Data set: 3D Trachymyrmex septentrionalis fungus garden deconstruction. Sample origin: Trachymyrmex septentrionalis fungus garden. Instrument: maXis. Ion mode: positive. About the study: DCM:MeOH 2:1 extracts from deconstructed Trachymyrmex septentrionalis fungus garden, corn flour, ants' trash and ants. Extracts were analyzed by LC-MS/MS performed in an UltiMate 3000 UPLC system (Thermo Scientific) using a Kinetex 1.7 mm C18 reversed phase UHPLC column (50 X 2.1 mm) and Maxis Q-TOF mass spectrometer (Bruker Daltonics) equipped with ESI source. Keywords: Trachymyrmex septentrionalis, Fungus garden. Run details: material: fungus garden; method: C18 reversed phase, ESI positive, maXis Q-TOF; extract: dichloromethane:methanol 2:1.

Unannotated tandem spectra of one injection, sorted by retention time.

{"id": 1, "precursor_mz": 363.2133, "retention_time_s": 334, "mz": [363.2122,313.1819,314.1789,202.1083,331.1955,337.1953,345.1913,332.1914,325.2053,109.0132,243.1221,95.0475,185.0512,245.0493,178.0820,200.0256,339.2354,124.1234,225.1270,207.0577,340.3188,253.0480], "relInt": [999,182,132,127,80,63,56,47,38,35,32,31,31,31,30,30,30,29,29,28,28,28]}

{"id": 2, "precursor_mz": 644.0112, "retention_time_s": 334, "mz": [331.1869,335.2183,332.1919,333.1907,336.2240,334.2051,644.0041,337.1043,602.0232,186.1065,230.0954,495.1562,367.1756,123.1209,337.2194,289.0091,365.1590,323.1639,183.1319,373.9301,217.0858,231.1075], "relInt": [999,745,185,159,151,88,64,52,42,38,33,33,32,31,30,29,28,24,22,22,21,20]}

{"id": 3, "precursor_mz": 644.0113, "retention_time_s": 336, "mz": [331.1873,335.2173,332.1923,333.2012,334.2047,336.2227,337.1087,602.0209], "relInt": [999,287,230,137,38,27,13,11]}

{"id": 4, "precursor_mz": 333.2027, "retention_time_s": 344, "mz": [333.2021,276.0530,154.0181,123.0456,278.0494,213.0780,161.0963,156.0126,233.0226,331.1950,212.0708,202.1062,184.0768,203.0403,185.1201,105.0691,123.0771,145.0590,133.0996,157.0145,281.1372,301.2046], "relInt": [999,610,369,226,214,187,94,91,90,81,80,77,67,62,60,59,58,58,57,56,55,55]}

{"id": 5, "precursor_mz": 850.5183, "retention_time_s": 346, "mz": [542.3204,483.2472,146.9819,543.3228,337.2740,484.2512,359.2572,544.3226,164.9954,338.2742,485.2538,184.0745,147.9862,543.2606,483.3210,545.2627,542.2291,257.1219,240.0970,104.1087,384.1763,544.2555], "relInt": [999,833,418,293,238,234,67,60,51,47,39,24,24,22,17,16,13,12,12,12,11,11]}

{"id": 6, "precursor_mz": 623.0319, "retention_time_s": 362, "mz": [623.0315,540.0048,477.9883,558.0157,393.9695,455.9871,475.9924,413.9769,415.9732,331.9529,351.9580,541.0059,457.9822,289.9407,291.9373,395.9669,478.9864,290.9285,287.9508,269.9373], "relInt": [999,910,362,268,228,212,210,137,130,106,91,87,66,48,48,45,45,40,39,38]}

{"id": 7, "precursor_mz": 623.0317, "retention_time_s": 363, "mz": [623.0328,540.0063,477.9887,558.0173,475.9928,393.9707,455.9863,413.9768,415.9724,541.0095,331.9523,351.9592,457.9801,289.9438,287.9482,478.9846,353.9547,290.9270,559.0201,291.9391,333.9483], "relInt": [999,987,339,295,235,204,180,140,134,126,101,97,56,55,50,44,43,42,41,38,36]}

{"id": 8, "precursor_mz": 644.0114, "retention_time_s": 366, "mz": [335.2180,189.1252,221.1157,333.2011,317.2094,181.0839,331.1852,220.1052,233.0762,300.2057,152.0831,351.1788,215.0554,318.2240,349.1465,369.2014,336.2204,333.1630,186.1077,277.2188,121.1026,167.0650], "relInt": [999,664,127,123,99,90,88,85,77,72,70,67,65,50,42,41,38,36,35,35,30,29]}

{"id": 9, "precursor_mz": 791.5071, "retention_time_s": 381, "mz": [497.2876,498.2917,371.2177,499.2960,372.2208,325.2142,498.2121,500.3049,345.1989,497.1855,318.2181,317.2028], "relInt": [999,355,110,57,20,16,13,12,12,11,10,10]}

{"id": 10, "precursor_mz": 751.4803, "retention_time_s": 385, "mz": [751.4838,693.4833,583.2930,694.4697,468.3192,239.1596,348.1392,489.3330,105.0485,649.0850,467.3147,717.3690,137.1059,123.1166,221.1420,622.0621,449.2962,267.1772,298.9248,307.0866,563.3171,166.0401], "relInt": [999,17,14,10,9,9,9,9,8,8,8,8,8,8,8,8,8,7,7,7,7,7]}

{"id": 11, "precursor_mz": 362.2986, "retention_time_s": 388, "mz": [340.3196,283.2625,102.0933,302.1980,123.1192,341.3209,284.2731,140.1449,133.0820,284.1833,324.2122,128.1089,342.3253,202.1072,303.1972,103.0925,231.0255,227.1374,249.1131,338.2277,169.0839,301.1521], "relInt": [999,659,597,427,297,210,192,120,119,115,101,100,100,96,73,69,67,63,63,60,58,58]}

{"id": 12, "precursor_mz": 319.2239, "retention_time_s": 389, "mz": [319.2226,119.0852,202.1083,261.0390,215.1823,263.0577,216.0927,117.0248,275.0627,105.0776,282.3106,167.0835,215.1053,259.1264,312.0693,159.1196,276.0857,225.1313,245.1561], "relInt": [999,123,117,82,65,64,60,58,58,56,53,51,51,51,50,50,50,49,49]}

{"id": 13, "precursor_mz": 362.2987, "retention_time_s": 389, "mz": [340.3217,102.0921,283.2628,123.1187,302.1970,202.1099,303.1995,284.2696,216.1263,341.3383,203.1130,288.2264,136.0487,128.1074,184.1711,109.1036,137.0562,124.1306,341.2534,341.3108,312.1968,340.2706], "relInt": [999,677,545,401,377,213,187,137,102,101,100,82,77,75,69,65,65,63,60,60,58,58]}

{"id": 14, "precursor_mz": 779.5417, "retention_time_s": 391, "mz": [184.0738,319.2227,483.3118,320.2276,481.2943,465.3051,185.0796,482.2890,484.3115,479.2732,485.3193,341.2157,317.2136,438.3069,480.2812,353.2027,466.3019,207.9946,341.3082,450.3075,451.2869,245.1162], "relInt": [999,467,220,132,131,54,46,44,43,42,42,38,35,32,27,27,25,23,23,23,23,23]}

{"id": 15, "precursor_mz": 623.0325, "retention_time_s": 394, "mz": [540.0056,623.0320,477.9877,558.0156,475.9928,455.9870,393.9710,413.9762,415.9727,541.0087,331.9541,289.9447,457.9829,351.9593,478.9870,353.9570,290.9272,395.9622,559.0215,329.9580,269.9359,291.9402], "relInt": [999,917,440,323,234,220,213,147,134,118,118,77,75,73,52,49,47,45,42,40,40,38]}

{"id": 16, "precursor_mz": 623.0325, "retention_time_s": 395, "mz": [540.0052,623.0308,477.9902,558.0172,475.9923,393.9702,455.9881,413.9754,541.0101,415.9734,331.9559,351.9597,457.9850,289.9438,559.0154,478.9912,291.9397,269.9371,333.9478,353.9546,311.9468,411.9818], "relInt": [999,940,373,339,244,234,191,154,133,124,116,104,80,60,59,50,44,42,39,38,37,36]}

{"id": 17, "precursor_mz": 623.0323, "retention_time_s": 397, "mz": [623.0322,540.0063,477.9890,558.0154,475.9953,393.9690,455.9870,415.9700,413.9753,541.0112,331.9535,351.9593,457.9805,289.9432,478.9873,353.9561,287.9468,333.9500,559.0178,373.9625,291.9390,311.9490], "relInt": [999,969,429,363,233,198,185,142,139,135,123,92,76,67,54,46,46,44,43,43,39,37]}

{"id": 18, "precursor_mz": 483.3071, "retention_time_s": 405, "mz": [483.3066,163.0736,423.2507,437.3009,465.2964,201.0878,341.1706,438.3006,309.2161,395.2162,301.1402,424.2560,325.2137,188.0818,161.0579,327.2232,466.3004,283.1699,452.2769,451.2790,283.2592,297.1878], "relInt": [999,602,550,549,210,181,165,158,130,129,123,121,111,91,88,85,83,79,72,70,68,67]}

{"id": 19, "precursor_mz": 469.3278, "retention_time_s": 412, "mz": [467.3145,469.3260,151.1104,466.2846,310.2825,367.3380,202.1090,95.0875,161.0958,467.2051,171.0812,409.2996,255.2310,119.0827,148.1252,155.1499,281.2252,284.1695,179.1077,408.2921,197.1305,201.1060], "relInt": [999,572,53,46,41,41,37,37,32,32,30,29,28,26,26,25,25,24,23,23,22,22]}

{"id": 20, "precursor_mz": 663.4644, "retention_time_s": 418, "mz": [663.4671,622.0319,520.2638,519.2486,240.1296,262.1149,539.9940,167.1454,498.2786,178.1145,121.1037,337.3092,393.2404,568.2573,336.1742,315.2081,495.2537,224.1301,263.2353,323.0116,660.4077,208.1000], "relInt": [999,124,31,28,24,23,21,20,20,19,19,17,16,15,14,14,14,14,14,13,13,13]}

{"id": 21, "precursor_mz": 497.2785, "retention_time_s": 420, "mz": [497.2769,441.2157,442.2188,385.1509,386.1548,253.0597,443.2147,495.5676,494.5659,186.1090,309.1189,365.1667,459.2191,235.0505,373.2340,165.1272,342.1281,369.8260,299.1287,261.1505,341.3196,283.1624], "relInt": [999,352,53,44,17,16,15,14,14,13,12,9,9,9,8,8,8,8,7,7,7,7]}

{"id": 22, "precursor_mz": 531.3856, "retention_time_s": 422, "mz": [531.3889,363.1724,307.1091,251.0498,419.2423,370.3319,95.0842,262.1094,252.0551,529.4536,282.2771,439.9689,259.1673,352.3098,175.0213,465.3428,157.9986,167.0355,300.2770,251.1196,325.1840,111.0995], "relInt": [999,641,456,294,116,98,88,45,43,43,43,43,42,42,41,40,39,39,39,39,38,38]}

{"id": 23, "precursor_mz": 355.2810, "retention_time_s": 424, "mz": [355.2818,338.3762,296.3315,339.3840,297.3304,258.1690,311.2915,100.1138,123.1203,145.0486,324.2063,161.0976,170.0756,259.1656,317.2015,353.1932,246.1367,229.1969,336.3301,313.3104,109.1016,185.1271], "relInt": [999,847,527,116,110,88,82,44,42,38,33,28,24,23,23,23,22,21,21,20,19,19]}

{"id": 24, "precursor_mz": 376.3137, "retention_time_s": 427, "mz": [311.2948,368.3505,302.1964,102.0934,123.1180,369.3480,202.1062,312.2967,124.1208,374.3032,225.1707,249.1686,140.1419,145.0515,128.1056,328.3138,157.1033,341.2409,303.1972,317.2026,184.0754,179.1020], "relInt": [999,739,641,479,354,153,145,130,91,72,63,60,59,59,58,58,49,49,46,46,43,42]}

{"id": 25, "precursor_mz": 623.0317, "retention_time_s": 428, "mz": [540.0052,623.0328,477.9893,558.0167,475.9946,393.9706,455.9877,413.9768,541.0091,331.9538,415.9713,351.9593,457.9829,289.9423,333.9488,353.9546,269.9374,125.9931,478.9871,290.9290,352.9446,395.9685], "relInt": [999,888,360,307,242,215,187,152,115,109,105,102,75,56,54,51,50,50,44,41,40,39]}

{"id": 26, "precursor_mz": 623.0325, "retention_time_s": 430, "mz": [540.0060,623.0316,477.9878,558.0159,475.9917,393.9696,455.9878,415.9720,413.9755,351.9594,331.9531,541.0102,289.9425,457.9827,287.9465,373.9626,395.9666,290.9264,353.9573,478.9883,269.9391,559.0192], "relInt": [999,916,375,345,222,210,200,140,114,105,93,81,63,63,54,50,47,46,43,40,38,35]}

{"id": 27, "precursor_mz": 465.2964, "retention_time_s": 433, "mz": [465.2989,197.1326,139.0766,223.0740,300.0570,275.0086,299.0659,238.1502,191.0614,224.0759,163.0758,463.3344,296.2629,370.0977,111.0813,162.0717,187.1428,225.0467,176.1639,256.1466,161.1282,181.1192], "relInt": [999,55,55,49,48,39,38,34,32,32,32,32,31,30,30,30,30,29,29,29,28,27]}

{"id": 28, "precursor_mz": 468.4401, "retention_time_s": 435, "mz": [368.3509,311.2932,468.4400,369.3543,328.3199,312.2976,102.0926,123.1187,184.1678,329.3221,370.3570,412.3855,394.3684,128.1057,103.0953,313.3018], "relInt": [999,704,348,215,164,135,98,39,30,28,26,20,18,16,11,10]}

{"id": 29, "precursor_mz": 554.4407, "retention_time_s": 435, "mz": [340.3210,283.2649,341.3258,554.4435,284.2688,552.6025,366.3326,115.0405,551.6011,342.3238,102.0934,123.1182,255.1184,147.0511,326.1842,191.1499,237.2153,184.0141,193.0854,197.0793,433.1954,525.2306], "relInt": [999,304,106,59,50,45,44,42,40,37,36,35,30,21,21,19,19,17,17,17,17,17]}

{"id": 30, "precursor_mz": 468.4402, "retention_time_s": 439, "mz": [368.3510,311.2936,468.4405,369.3537,328.3198,312.2958,102.0933,370.3612,329.3217,123.1186,184.1695,412.3827,466.2968,466.5347,313.3051], "relInt": [999,651,359,201,164,135,118,48,33,30,21,18,17,15,11]}

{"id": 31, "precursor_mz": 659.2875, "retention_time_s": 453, "mz": [659.2856,391.1620,184.1675,247.0914,312.3610,583.2427,657.4374,352.1675,415.1888,135.0803,212.0845,639.3290,306.2518,124.0424,264.1655,111.0843,147.1177,365.9828,211.1344,319.1913,584.2620,163.0148], "relInt": [999,39,34,24,24,21,17,16,15,14,14,14,13,13,13,12,12,12,12,12,12,11]}

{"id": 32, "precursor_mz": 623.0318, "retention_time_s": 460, "mz": [623.0319,540.0061,477.9886,558.0176,393.9709,455.9870,475.9939,415.9708,413.9754,541.0100,331.9534,351.9591,289.9439,478.9901,457.9819,373.9653,331.1873,287.9451,329.9597,333.9490], "relInt": [999,947,367,286,183,178,163,120,120,120,93,75,53,49,49,48,47,43,38,38]}

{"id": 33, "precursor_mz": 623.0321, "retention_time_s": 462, "mz": [623.0312,540.0056,477.9887,558.0180,393.9698,475.9933,455.9868,415.9713,413.9764,331.9542,541.0082,351.9603,289.9427,457.9826,353.9542,290.9271,291.9381,559.0186,373.9646,478.9858], "relInt": [999,964,375,321,221,221,179,123,118,115,104,82,66,62,47,41,40,40,40,39]}

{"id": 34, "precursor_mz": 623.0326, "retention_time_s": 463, "mz": [623.0322,540.0062,477.9897,558.0153,475.9924,455.9868,393.9697,415.9745,413.9783,331.9544,541.0068,289.9420,351.9594,331.1871,457.9818,478.9840,291.9388,269.9378,333.9479,395.9653,290.9263,287.9468], "relInt": [999,996,404,338,250,228,224,134,131,118,118,83,80,56,50,48,46,42,42,42,39,39]}

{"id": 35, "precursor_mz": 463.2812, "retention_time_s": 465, "mz": [463.2797,355.2225,356.2269,357.2254,373.2370,131.0501,461.3633,184.1418,235.1244,125.0988,460.3665,137.0968], "relInt": [999,504,119,12,9,7,7,6,6,6,5,5]}

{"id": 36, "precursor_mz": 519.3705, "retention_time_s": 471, "mz": [362.1863,306.1230,418.2502,363.1882,419.2498,474.3137,250.0663,315.2279,307.1377,475.3078,502.3396,245.1532,364.2003,270.3144,123.1164,251.0658,270.0829,239.2339,234.1765,259.1327,227.1313,231.1273], "relInt": [999,441,343,192,124,105,97,75,65,55,42,40,39,37,35,30,29,29,27,27,26,26]}

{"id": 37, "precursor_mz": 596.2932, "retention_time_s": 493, "mz": [596.2936,593.6765,497.2783,592.6739,594.6849,498.2809,441.2161,137.9992,594.6077,442.2213,309.1220,593.2770,593.3861,300.2910], "relInt": [999,178,79,58,47,24,20,8,6,6,6,5,5,5]}

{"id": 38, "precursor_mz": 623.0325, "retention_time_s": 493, "mz": [540.0060,623.0317,477.9890,558.0163,475.9932,393.9699,455.9865,415.9723,413.9772,541.0094,331.9530,351.9606,289.9442,457.9824,353.9571,373.9645,329.9575,391.9743,290.9291,269.9343,478.9833,395.9691], "relInt": [999,923,381,330,221,200,193,133,122,107,101,81,57,53,49,44,41,41,37,37,37,36]}

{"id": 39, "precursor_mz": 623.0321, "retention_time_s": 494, "mz": [623.0328,540.0067,477.9887,558.0165,455.9880,475.9951,393.9695,413.9772,415.9742,541.0109,457.9822,331.9512,289.9439,351.9616,287.9464,373.9595,478.9877,125.9922,353.9564,371.9687], "relInt": [999,962,401,321,211,203,197,139,138,115,84,81,75,69,46,44,42,41,40,38]}

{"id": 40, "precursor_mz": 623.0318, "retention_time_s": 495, "mz": [540.0059,623.0322,477.9888,558.0151,475.9931,393.9699,415.9715,455.9885,541.0067,413.9760,331.9537,351.9579,289.9437,457.9811,373.9638,353.9564,287.9485,333.9502,478.9933,290.9254,620.6999,391.9736], "relInt": [999,958,389,307,224,209,147,137,134,132,106,78,62,58,48,45,43,40,35,35,35,35]}

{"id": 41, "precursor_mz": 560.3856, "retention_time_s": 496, "mz": [403.2021,459.2648,347.1392,404.2069,460.2667,291.0753,515.3260,348.1433,516.3324,405.2078,461.2725,385.1942,215.0467,147.1196,284.3319,441.2477,517.3398,263.1266,151.1129,461.2385,261.1029,312.3652], "relInt": [999,361,346,191,155,124,115,88,75,62,49,39,37,21,20,18,17,16,15,14,13,13]}

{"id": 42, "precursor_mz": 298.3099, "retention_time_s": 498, "mz": [298.3088,158.1923,227.1345,175.1538,184.9005,257.2531,241.1141,296.1766,161.0934,283.2907,123.1143,278.1168,283.0321], "relInt": [999,70,56,52,49,47,47,45,44,42,39,39,39]}

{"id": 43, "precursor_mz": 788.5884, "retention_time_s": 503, "mz": [184.0734,185.0774,138.0929,274.2518,186.0780,257.2283,300.2887,275.2385,290.2461,273.2202,291.2386,308.2600,464.3655,131.0858,126.0939,574.5135,139.0976,292.2670,608.5150,478.3873,136.1127,784.5964], "relInt": [999,204,145,80,76,72,68,49,46,45,43,43,42,36,34,28,27,27,26,25,25,24]}

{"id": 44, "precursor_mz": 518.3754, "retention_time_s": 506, "mz": [361.1923,417.2546,305.1301,362.1954,473.3175,418.2598,249.0675,306.1331,474.3224,363.1975,419.2599], "relInt": [999,360,266,224,107,92,69,51,32,22,10]}

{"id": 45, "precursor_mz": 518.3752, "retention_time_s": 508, "mz": [361.1926,417.2558,305.1295,362.1964,473.3187,418.2581,474.3200,249.0663,306.1261,363.1979,307.1444,479.3235,201.0479,137.1340,150.1006,363.1664,181.1104,149.1433,271.3351,197.1185,95.0833,337.2863], "relInt": [999,379,308,295,147,85,71,43,42,38,31,31,22,22,22,20,19,18,17,17,16,16]}

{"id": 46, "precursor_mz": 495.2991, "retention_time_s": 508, "mz": [495.2970,301.3297,296.3318,453.3142,493.4618,493.3201,492.5534,189.1717,284.3244,493.5262,201.1733,204.1758,242.2855,218.1087,245.1254,268.2882,189.0878,455.3705,493.4021,295.2954,251.1939,431.4130], "relInt": [999,92,76,73,63,61,59,57,56,55,55,53,51,49,48,47,45,43,43,41,40,40]}

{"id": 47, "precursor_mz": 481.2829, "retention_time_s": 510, "mz": [481.2834,328.3588], "relInt": [999,5]}

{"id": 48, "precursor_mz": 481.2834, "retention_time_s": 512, "mz": [481.2828,228.2666,328.3593,256.3014,284.3347,312.3588,466.5069,466.4812,310.3457,283.2654,329.3634,352.4027,356.3862,138.1315,257.3167,441.3306,296.3235,271.1963,317.1248,466.4253,229.2739,364.3446], "relInt": [999,59,55,50,28,26,24,23,22,20,20,19,19,16,14,13,13,12,12,12,11,11]}

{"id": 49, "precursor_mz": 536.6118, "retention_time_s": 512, "mz": [536.6116,377.1867,321.1242,433.2506,378.1893,284.3297,265.0612,434.2552,322.1268,534.5984,489.3103,285.3320,379.1945,490.3165,282.2786], "relInt": [999,153,65,53,41,29,28,18,16,15,14,9,6,5,5]}

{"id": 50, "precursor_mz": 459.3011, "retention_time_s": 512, "mz": [291.1149,235.0535,347.1756,236.0550,292.1195,348.1760,415.3070,147.1129,149.1344,253.0668,403.2280,161.1339,229.0442,457.3475,97.0682,109.1021,299.2582,189.1624,191.1783,235.0098,443.1656,189.1120], "relInt": [999,857,666,185,152,146,54,50,42,42,35,30,29,29,27,25,25,24,23,23,23,22]}

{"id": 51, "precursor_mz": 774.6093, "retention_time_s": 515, "mz": [184.0739,276.2673,294.2783,259.2424,300.2904,282.2785,277.2582,576.5338,594.5450,301.2921,283.2839,410.3688,295.2684,558.5212,205.1979,265.2504,135.1185,260.2472,223.2085,595.5482,312.2883,247.2431], "relInt": [999,839,795,706,674,654,440,416,386,196,158,157,151,145,131,121,118,115,108,104,103,101]}

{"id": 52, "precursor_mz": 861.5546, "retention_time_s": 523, "mz": [415.1758,527.3002,471.2387,861.5674,528.3061,283.0174,472.2427,416.1877,563.2267,619.2972,259.1705,576.5002,581.2285,731.4185,205.1186,163.1135,219.1758,267.1241,675.3532,575.5090,417.1817,149.0605], "relInt": [999,579,524,336,243,189,177,158,149,148,118,106,106,96,87,85,83,82,81,76,74,71]}

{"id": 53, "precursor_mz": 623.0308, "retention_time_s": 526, "mz": [623.0322,540.0060,477.9887,558.0164,475.9937,393.9693,455.9857,413.9771,415.9716,541.0083,620.7021,331.9530,351.9600,457.9810,289.9446,353.9561,373.9634,395.9653,290.9273,333.9478,287.9485,478.9892], "relInt": [999,947,412,370,272,239,171,150,135,132,101,88,81,68,60,59,58,48,48,45,44,43]}

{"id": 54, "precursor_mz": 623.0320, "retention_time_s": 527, "mz": [623.0329,540.0063,477.9898,558.0178,475.9957,393.9690,455.9879,415.9720,413.9753,541.0091,331.9547,620.7039,351.9616,457.9839,287.9465,289.9425,478.9926,269.9380,559.0214,373.9615,329.9546,247.9321], "relInt": [999,987,387,330,255,208,153,148,135,134,109,91,77,62,58,56,53,49,47,41,41,40]}

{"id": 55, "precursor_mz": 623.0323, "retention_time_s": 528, "mz": [540.0059,623.0325,477.9886,558.0145,475.9933,393.9702,455.9896,413.9757,415.9730,541.0096,331.9536,620.7117,457.9828,351.9597,289.9436,395.9681,559.0208,478.9890,353.9562,287.9477,391.9732,269.9383], "relInt": [999,987,405,291,221,204,180,168,155,111,107,75,69,63,59,46,45,44,41,41,40,39]}

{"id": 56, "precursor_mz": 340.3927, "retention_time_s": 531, "mz": [340.3928,338.3408,170.1545], "relInt": [999,37,5]}

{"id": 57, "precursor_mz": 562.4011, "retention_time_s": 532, "mz": [363.1712,307.1092,419.2347,364.1756,251.0464,475.2974,420.2380,308.1132,476.3021,365.1798,421.2463,252.0502,381.1829], "relInt": [999,470,314,235,138,117,88,76,32,27,15,14,12]}

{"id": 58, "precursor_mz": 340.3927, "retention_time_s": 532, "mz": [340.3920,338.3442,102.0938,214.2180,228.2306,200.2021,186.1859,270.2739,242.2480,144.1367,130.1229,114.0925,298.3150], "relInt": [999,42,29,19,18,17,14,12,11,10,9,9,8]}

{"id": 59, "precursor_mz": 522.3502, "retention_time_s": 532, "mz": [520.5763,270.3163,268.2989,354.4083,365.1758,284.3264,239.2346,282.3169,367.1739,177.1678,252.0547,308.1194,267.2669,296.3271,253.0464,348.1719,95.0904,137.1431,217.1274,271.3187,339.3046,269.3066], "relInt": [999,660,380,270,230,197,196,181,179,178,166,156,150,148,137,133,132,125,122,120,119,117]}

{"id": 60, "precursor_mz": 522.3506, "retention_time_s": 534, "mz": [520.5796,270.3126,501.3051,338.3757,352.3914,354.4113,121.0967,441.8165,122.0593,109.0808,131.0910,277.1913,295.2260,219.1711,455.9531,520.5276,296.3331,307.1108,490.3709,105.0729,238.1846,495.3882], "relInt": [999,405,258,215,192,192,182,167,163,156,156,156,156,152,152,152,148,144,144,142,142,142]}

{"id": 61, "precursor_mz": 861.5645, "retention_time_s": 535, "mz": [549.3329,550.3420,567.3488,493.2740,283.0155,568.3494,754.4932,624.4200,623.4112,551.3494,260.1352,259.1328,625.4158,787.5002,492.2599,494.2722,607.4103,243.1352,641.4187,753.4850,755.4892,609.3967], "relInt": [999,615,599,505,498,457,295,251,244,237,226,195,191,177,174,145,135,133,128,123,117,117]}

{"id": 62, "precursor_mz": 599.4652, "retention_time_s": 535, "mz": [599.4588,319.2199,124.0864,597.5066,219.1757,317.2108,307.1967,597.4606,557.4500,238.2629,293.1922,568.4232,171.0932,320.2266,272.1610,331.3297,157.0998,153.0882,596.6157,125.0843,187.1519,407.2527], "relInt": [999,347,198,141,133,114,101,80,78,76,65,64,62,62,59,59,57,55,55,53,53,52]}

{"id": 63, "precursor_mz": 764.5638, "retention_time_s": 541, "mz": [764.5643,576.5143,496.3271,584.5009,497.3354,184.0744], "relInt": [999,11,8,8,7,5]}
